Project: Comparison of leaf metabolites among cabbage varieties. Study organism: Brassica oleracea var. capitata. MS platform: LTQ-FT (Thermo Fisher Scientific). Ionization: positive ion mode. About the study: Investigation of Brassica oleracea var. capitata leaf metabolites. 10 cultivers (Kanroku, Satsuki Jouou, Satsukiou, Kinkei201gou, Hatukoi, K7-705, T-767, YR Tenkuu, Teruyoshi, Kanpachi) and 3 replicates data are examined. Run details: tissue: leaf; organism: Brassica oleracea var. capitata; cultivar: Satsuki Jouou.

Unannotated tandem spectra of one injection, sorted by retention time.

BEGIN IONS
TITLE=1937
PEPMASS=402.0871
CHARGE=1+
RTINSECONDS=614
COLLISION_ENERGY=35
195.171 42
241.289 20
273.278 33
295.771 31
345.423 14
384.126 100
386.088 48
END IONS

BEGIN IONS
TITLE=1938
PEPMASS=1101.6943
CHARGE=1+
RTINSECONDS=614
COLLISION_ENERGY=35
485.288 18
486.295 6
504.355 6
607.323 11
647.335 29
665.238 100
891.410 8
892.401 7
1043.501 18
1083.573 29
END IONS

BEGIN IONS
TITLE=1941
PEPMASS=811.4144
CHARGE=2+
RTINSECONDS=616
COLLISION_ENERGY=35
666.107 20
680.076 77
680.994 14
722.716 19
736.327 76
736.983 100
787.869 13
788.553 25
1164.553 24
1165.579 18
END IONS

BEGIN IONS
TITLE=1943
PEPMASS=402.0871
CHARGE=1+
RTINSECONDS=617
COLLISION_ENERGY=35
133.152 47
189.997 13
205.033 17
228.062 38
237.261 16
292.343 27
304.370 34
311.201 15
340.377 29
384.106 100
END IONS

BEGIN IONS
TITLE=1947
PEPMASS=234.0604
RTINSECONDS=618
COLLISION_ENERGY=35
123.162 9
187.136 14
188.215 10
190.049 100
202.192 11
206.199 17
207.043 13
215.819 57
217.113 31
224.885 40
END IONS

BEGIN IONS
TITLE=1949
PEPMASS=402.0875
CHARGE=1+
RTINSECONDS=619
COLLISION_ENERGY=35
239.930 42
251.087 39
269.962 34
296.089 83
311.797 60
356.665 100
358.341 48
365.849 56
367.218 88
384.022 96
END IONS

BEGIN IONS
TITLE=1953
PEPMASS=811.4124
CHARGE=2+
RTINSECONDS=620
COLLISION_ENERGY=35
666.128 12
680.104 54
680.996 10
722.745 12
736.634 100
737.476 24
788.186 17
1065.445 7
1164.547 16
1165.546 14
END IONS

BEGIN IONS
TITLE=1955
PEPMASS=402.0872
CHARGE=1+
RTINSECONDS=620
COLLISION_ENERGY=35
153.940 31
238.039 100
240.292 78
273.154 87
277.141 100
339.697 70
358.181 38
384.368 58
386.257 62
386.861 68
END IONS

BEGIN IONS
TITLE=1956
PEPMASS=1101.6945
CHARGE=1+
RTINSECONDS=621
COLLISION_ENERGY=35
485.223 20
486.278 7
504.175 6
607.369 13
647.277 26
665.236 100
892.354 7
970.534 7
1043.458 21
1083.553 29
END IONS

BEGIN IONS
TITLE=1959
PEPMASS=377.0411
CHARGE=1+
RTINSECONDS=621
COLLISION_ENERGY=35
307.999 32
308.987 100
END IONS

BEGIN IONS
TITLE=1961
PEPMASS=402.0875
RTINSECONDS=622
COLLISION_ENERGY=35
151.135 35
157.129 24
235.221 18
251.168 20
292.339 31
305.994 53
340.029 32
371.241 26
371.920 16
384.353 100
END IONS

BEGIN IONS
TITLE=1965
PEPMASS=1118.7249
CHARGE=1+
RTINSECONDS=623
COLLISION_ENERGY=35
535.130 100
609.634 24
668.449 10
1086.902 91
END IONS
